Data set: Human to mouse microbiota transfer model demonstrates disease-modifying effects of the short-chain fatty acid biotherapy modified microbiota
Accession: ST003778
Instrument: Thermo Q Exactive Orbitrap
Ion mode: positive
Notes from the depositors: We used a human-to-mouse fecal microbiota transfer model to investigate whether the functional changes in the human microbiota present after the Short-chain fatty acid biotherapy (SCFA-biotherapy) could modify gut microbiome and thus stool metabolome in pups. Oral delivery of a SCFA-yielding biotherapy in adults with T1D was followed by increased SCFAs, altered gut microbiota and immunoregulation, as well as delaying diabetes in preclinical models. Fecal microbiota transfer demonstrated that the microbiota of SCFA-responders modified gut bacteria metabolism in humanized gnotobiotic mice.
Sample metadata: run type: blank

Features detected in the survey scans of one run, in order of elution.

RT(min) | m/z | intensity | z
14.16 | 262.144 | 1.0e5 | -
14.16 | 102.034 | 9.9e4 | -
14.16 | 215.176 | 9.0e4 | -
14.16 | 97.995 | 8.5e4 | -
14.18 | 187.945 | 1.3e5 | -
14.18 | 228.934 | 1.0e5 | -
14.19 | 131.101 | 3.2e5 | -
14.19 | 334.866 | 1.9e5 | -
14.19 | 398.873 | 1.7e5 | -
14.19 | 493.811 | 8.9e4 | -
14.21 | 252.916 | 1.5e5 | -
14.21 | 113.071 | 1.0e5 | -
14.21 | 163.133 | 9.6e4 | -
14.21 | 250.189 | 9.4e4 | -
14.21 | 188.103 | 8.8e4 | -
14.22 | 374.858 | 3.2e5 | -
14.22 | 293.910 | 9.9e4 | -
14.24 | 358.879 | 3.1e5 | -
14.24 | 172.119 | 1.5e5 | -
14.24 | 197.129 | 1.0e5 | -
14.24 | 242.223 | 9.4e4 | -
14.26 | 453.410 | 1.2e5 | -
14.26 | 236.114 | 8.6e4 | -
14.27 | 424.859 | 1.0e5 | -
14.29 | 352.876 | 1.2e5 | -
14.29 | 227.199 | 1.0e5 | -
14.29 | 233.139 | 8.7e4 | -
14.29 | 652.757 | 8.4e4 | -
14.30 | 160.181 | 1.2e5 | -
14.32 | 256.059 | 1.2e5 | -
14.32 | 418.847 | 1.2e5 | -
14.32 | 182.154 | 9.2e4 | -
14.32 | 290.885 | 8.8e4 | -
14.34 | 340.339 | 1.3e5 | -
14.34 | 212.135 | 1.3e5 | -
14.34 | 275.175 | 1.0e5 | -
14.34 | 136.097 | 9.7e4 | -
14.34 | 542.854 | 9.6e4 | -
14.34 | 233.916 | 9.5e4 | -
14.34 | 262.144 | 9.3e4 | -
